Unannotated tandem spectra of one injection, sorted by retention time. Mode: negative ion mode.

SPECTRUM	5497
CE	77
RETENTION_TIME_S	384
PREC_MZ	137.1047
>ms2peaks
- (43.0464,14)
- (137.1048,999)

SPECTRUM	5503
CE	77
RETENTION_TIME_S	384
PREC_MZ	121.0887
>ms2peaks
- (41.4395,63)
- (53.5361,78)
- (67.0517,77)
- (81.3929,77)
- (121.0887,999)

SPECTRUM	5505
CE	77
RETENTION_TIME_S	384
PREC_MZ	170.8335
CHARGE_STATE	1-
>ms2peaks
- (42.2644,11)
- (46.4530,10)
- (49.1559,13)
- (52.7427,11)
- (57.8194,11)
- (62.8028,11)
- (70.2722,11)
- (107.1948,10)
- (170.8336,999)

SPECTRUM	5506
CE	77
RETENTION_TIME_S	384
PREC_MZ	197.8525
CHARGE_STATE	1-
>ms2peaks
- (45.9936,51)
- (61.9885,999)
- (69.8351,15)
- (107.3642,17)
- (197.8522,32)

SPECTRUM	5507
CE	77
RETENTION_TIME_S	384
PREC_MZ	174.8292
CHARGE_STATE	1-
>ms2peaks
- (57.8383,32)
- (66.8022,30)
- (68.9497,29)
- (167.1978,34)
- (174.8289,999)

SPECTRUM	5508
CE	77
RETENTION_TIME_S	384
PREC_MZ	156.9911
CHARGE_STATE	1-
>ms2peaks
- (59.0140,999)
- (91.9434,64)
- (115.0419,62)

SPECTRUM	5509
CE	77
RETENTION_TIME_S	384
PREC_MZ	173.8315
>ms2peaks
- (46.0269,444)
- (61.9886,699)
- (108.4234,447)
- (173.8320,999)

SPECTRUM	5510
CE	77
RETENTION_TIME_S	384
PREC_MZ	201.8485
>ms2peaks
- (59.0139,867)
- (60.0173,94)
- (61.9885,999)
- (84.9229,60)
- (91.9509,76)

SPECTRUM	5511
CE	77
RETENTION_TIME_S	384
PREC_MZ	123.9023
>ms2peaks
- (48.0720,69)
- (54.9449,66)
- (65.0707,65)
- (123.9024,999)

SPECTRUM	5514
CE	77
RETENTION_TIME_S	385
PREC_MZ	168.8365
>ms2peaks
- (65.6783,13)
- (168.8366,999)

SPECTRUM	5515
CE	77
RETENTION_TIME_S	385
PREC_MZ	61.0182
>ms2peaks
- (41.9688,6)
- (61.0182,999)

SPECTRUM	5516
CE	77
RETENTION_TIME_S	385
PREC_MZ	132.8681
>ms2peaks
- (40.1272,19)
- (45.0055,18)
- (46.0267,20)
- (56.7572,17)
- (62.4086,20)
- (70.4576,19)
- (72.4356,19)
- (132.8681,999)

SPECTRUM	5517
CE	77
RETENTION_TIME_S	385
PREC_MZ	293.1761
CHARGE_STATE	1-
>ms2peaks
- (71.0141,76)
- (97.9067,91)
- (192.1159,113)
- (220.1472,743)
- (221.1552,999)
- (236.1054,630)

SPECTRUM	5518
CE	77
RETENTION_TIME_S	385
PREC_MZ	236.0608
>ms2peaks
- (59.0139,999)
- (70.9437,70)
- (154.0581,216)
- (213.7768,85)

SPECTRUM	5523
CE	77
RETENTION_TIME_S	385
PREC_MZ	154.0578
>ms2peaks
- (47.9995,999)
- (105.0514,28)
- (154.0581,37)

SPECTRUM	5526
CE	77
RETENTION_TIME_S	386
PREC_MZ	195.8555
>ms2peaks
- (45.9937,33)
- (47.0327,18)
- (61.0687,22)
- (61.9885,999)

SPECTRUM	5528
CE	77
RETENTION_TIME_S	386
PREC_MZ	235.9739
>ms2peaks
- (59.0140,999)
- (90.0900,75)
- (97.0138,79)
- (154.0580,179)

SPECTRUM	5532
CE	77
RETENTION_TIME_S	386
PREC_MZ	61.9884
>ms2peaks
- (45.9936,65)
- (61.9885,999)

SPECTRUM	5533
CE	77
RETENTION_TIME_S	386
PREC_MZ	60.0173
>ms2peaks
- (60.0174,999)

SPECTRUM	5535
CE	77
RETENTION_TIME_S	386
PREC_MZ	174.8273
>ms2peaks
- (130.7009,42)
- (134.7054,46)
- (174.8288,999)

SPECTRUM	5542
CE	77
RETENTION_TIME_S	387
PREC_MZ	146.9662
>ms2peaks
- (45.9935,42)
- (61.9885,999)
- (146.9660,11)

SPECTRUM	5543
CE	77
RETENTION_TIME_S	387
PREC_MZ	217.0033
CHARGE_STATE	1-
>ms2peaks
- (59.0139,999)
- (80.9170,29)
- (92.9738,17)
- (174.9929,285)
- (217.0023,111)

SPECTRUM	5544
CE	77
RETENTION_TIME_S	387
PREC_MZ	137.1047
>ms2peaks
- (55.0264,23)
- (137.1048,999)

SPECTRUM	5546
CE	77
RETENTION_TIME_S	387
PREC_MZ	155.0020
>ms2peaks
- (64.4856,918)
- (107.9500,999)
- (138.2951,913)

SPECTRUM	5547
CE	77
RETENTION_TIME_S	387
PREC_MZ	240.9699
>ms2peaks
- (59.0140,999)
- (60.2501,147)
- (113.8006,127)
- (129.5409,128)
- (176.3478,147)
- (199.8663,146)
- (202.4106,142)

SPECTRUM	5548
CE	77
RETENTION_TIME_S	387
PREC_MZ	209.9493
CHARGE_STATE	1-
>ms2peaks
- (51.5270,111)
- (61.9885,999)
- (73.2521,113)
- (104.0350,111)

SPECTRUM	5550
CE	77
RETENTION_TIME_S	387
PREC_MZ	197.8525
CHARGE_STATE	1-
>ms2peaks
- (45.9934,17)
- (56.3289,13)
- (61.9885,999)
- (71.1400,13)
- (83.5275,13)
- (92.7176,13)
- (93.8465,14)
- (171.6640,14)
- (197.8531,48)

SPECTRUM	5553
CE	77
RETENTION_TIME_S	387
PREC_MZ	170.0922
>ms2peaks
- (72.0094,526)
- (92.9501,112)
- (153.0656,999)
- (170.0925,482)

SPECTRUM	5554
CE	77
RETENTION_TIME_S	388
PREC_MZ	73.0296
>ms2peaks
- (64.8456,46)
- (73.0297,999)

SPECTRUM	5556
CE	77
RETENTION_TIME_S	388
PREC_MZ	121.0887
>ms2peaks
- (49.8159,73)
- (58.9662,76)
- (85.6253,70)
- (89.2294,73)
- (96.7673,74)
- (121.0889,999)

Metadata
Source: Escherichia coli
Mass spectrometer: Thermo Orbitrap Exploris 240
Time: 4 h
Strain: clinical isolate
Dose: 4x MIC
Material: bacterial cell pellet
Project: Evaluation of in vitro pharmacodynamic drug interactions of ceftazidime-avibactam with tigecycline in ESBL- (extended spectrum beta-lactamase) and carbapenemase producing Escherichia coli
